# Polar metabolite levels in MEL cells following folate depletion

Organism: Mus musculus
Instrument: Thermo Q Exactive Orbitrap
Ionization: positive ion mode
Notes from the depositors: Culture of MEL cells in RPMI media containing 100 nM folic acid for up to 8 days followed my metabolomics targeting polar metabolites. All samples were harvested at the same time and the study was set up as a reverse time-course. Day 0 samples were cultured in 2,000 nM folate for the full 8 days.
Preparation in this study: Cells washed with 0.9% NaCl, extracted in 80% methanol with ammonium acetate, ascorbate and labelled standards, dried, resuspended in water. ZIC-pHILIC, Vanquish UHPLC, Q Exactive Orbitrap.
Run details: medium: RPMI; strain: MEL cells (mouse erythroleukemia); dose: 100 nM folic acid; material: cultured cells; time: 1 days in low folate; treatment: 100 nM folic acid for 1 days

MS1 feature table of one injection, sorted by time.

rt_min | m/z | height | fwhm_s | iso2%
2.18 | 443.232 | 2.9e5 | 10 | -
2.18 | 315.264 | 2.9e5 | 8 | -
2.18 | 281.095 | 2.8e5 | 6 | -
2.18 | 229.154 | 2.5e5 | 7 | -
2.18 | 378.239 | 2.2e5 | 6 | -
2.18 | 260.185 | 2.2e5 | 12 | -
2.18 | 453.343 | 2.0e5 | 6 | -
2.18 | 490.286 | 1.7e5 | 6 | -
2.18 | 448.363 | 1.6e5 | 14 | -
2.18 | 158.118 | 1.6e5 | 61 | -
2.18 | 321.147 | 1.5e5 | 6 | -
2.18 | 798.598 | 1.4e5 | 13 | -
2.18 | 721.555 | 1.3e5 | 16 | -
2.18 | 407.311 | 1.3e5 | 4 | -
2.18 | 314.269 | 1.2e5 | 9 | -
2.18 | 371.181 | 1.2e5 | 6 | -
2.18 | 265.097 | 1.1e5 | 7 | -
2.18 | 326.378 | 9.1e4 | 12 | -
2.20 | 245.222 | 7.2e5 | 7 | -
2.20 | 176.074 | 7.2e5 | 6 | -
2.20 | 219.113 | 6.6e5 | 9 | -
2.20 | 261.217 | 5.7e5 | 3 | -
2.20 | 216.159 | 5.6e5 | 4 | -
2.20 | 198.149 | 5.2e5 | 6 | -
2.20 | 362.254 | 5.0e5 | 5 | -
2.20 | 287.232 | 5.0e5 | 5 | -
2.20 | 231.170 | 4.5e5 | 6 | -
2.20 | 275.142 | 4.0e5 | 3 | -
2.20 | 202.086 | 3.4e5 | 7 | -
2.20 | 446.259 | 3.1e5 | 4 | -
2.20 | 464.285 | 2.9e5 | 4 | -
2.20 | 288.157 | 2.2e5 | 4 | -
2.20 | 274.165 | 2.1e5 | 4 | -
2.20 | 209.138 | 2.1e5 | 9 | -
2.20 | 262.165 | 2.0e5 | 6 | -
2.20 | 374.171 | 1.9e5 | 6 | -
2.20 | 344.207 | 1.7e5 | 8 | -
2.20 | 303.227 | 1.6e5 | 4 | -
2.20 | 288.180 | 1.6e5 | 4 | -
2.20 | 293.152 | 1.6e5 | 4 | -
2.20 | 153.139 | 1.5e5 | 7 | -
2.20 | 348.238 | 1.5e5 | 4 | -
2.20 | 472.275 | 1.5e5 | 6 | -
2.20 | 334.222 | 1.4e5 | 6 | -
2.20 | 302.269 | 1.4e5 | 12 | -
2.20 | 419.228 | 1.4e5 | 3 | -
2.20 | 290.196 | 1.2e5 | 22 | -
2.20 | 305.243 | 1.2e5 | 4 | -
2.20 | 324.201 | 1.2e5 | 9 | -
2.20 | 274.086 | 1.1e5 | 7 | -
2.20 | 488.242 | 1.0e5 | 3 | -
2.20 | 395.399 | 9.7e4 | 16 | -
2.20 | 352.224 | 9.6e4 | 3 | -
2.20 | 474.227 | 9.6e4 | 3 | -
2.20 | 322.222 | 8.5e4 | 4 | -
2.20 | 288.126 | 8.2e4 | 4 | -
2.20 | 376.233 | 8.0e4 | 7 | -
2.20 | 279.076 | 7.4e4 | 4 | -
2.20 | 282.217 | 7.3e4 | 6 | -
2.20 | 372.186 | 7.3e4 | 3 | -
2.20 | 265.155 | 7.3e4 | 4 | -
2.20 | 260.149 | 7.2e4 | 3 | -
2.20 | 328.223 | 7.2e4 | 10 | -
2.21 | 402.233 | 2.7e5 | 4 | -
2.21 | 361.244 | 2.3e5 | 4 | -
2.21 | 320.206 | 1.1e5 | 9 | -
2.21 | 436.254 | 1.0e5 | 4 | -
2.23 | 196.097 | 7.7e5 | 12 | -
2.23 | 358.207 | 2.1e5 | 3 | -
2.23 | 308.206 | 1.8e5 | 6 | -
2.23 | 759.605 | 1.5e5 | 20 | -
2.23 | 316.186 | 1.4e5 | 4 | -
2.23 | 195.977 | 1.2e5 | 6 | -
2.23 | 313.175 | 1.2e5 | 13 | -
2.23 | 430.264 | 1.1e5 | 3 | -
2.25 | 302.305 | 4.4e5 | 33 | -
2.25 | 128.107 | 4.1e5 | 39 | -
2.25 | 75.100 | 1.3e5 | 114 | -
2.25 | 836.540 | 1.3e5 | 6 | -
2.25 | 762.528 | 1.1e5 | 7 | -
2.25 | 462.190 | 1.0e5 | 4 | -
2.25 | 308.091 | 9.0e4 | 15 | -
2.25 | 296.258 | 6.8e4 | 3 | -
2.25 | 326.232 | 6.6e4 | 4 | -
2.25 | 290.207 | 6.5e4 | 6 | -
2.25 | 340.259 | 6.2e4 | 7 | -
2.27 | 648.628 | 1.8e5 | 36 | -
2.27 | 717.525 | 1.4e5 | 7 | -
2.27 | 700.526 | 1.1e5 | 23 | -
2.27 | 125.107 | 8.7e4 | 25 | -
2.27 | 450.226 | 6.1e4 | 4 | -
2.30 | 702.541 | 1.8e5 | 51 | -
2.30 | 186.112 | 1.5e5 | 16 | -
2.30 | 731.605 | 1.2e5 | 18 | -
2.30 | 740.556 | 9.6e4 | 18 | -
2.30 | 791.539 | 8.4e4 | 6 | -
2.30 | 303.308 | 7.8e4 | 33 | -
2.30 | 444.235 | 7.4e4 | 20 | -
2.30 | 279.137 | 7.3e4 | 4 | -
2.30 | 537.166 | 7.2e4 | 10 | -
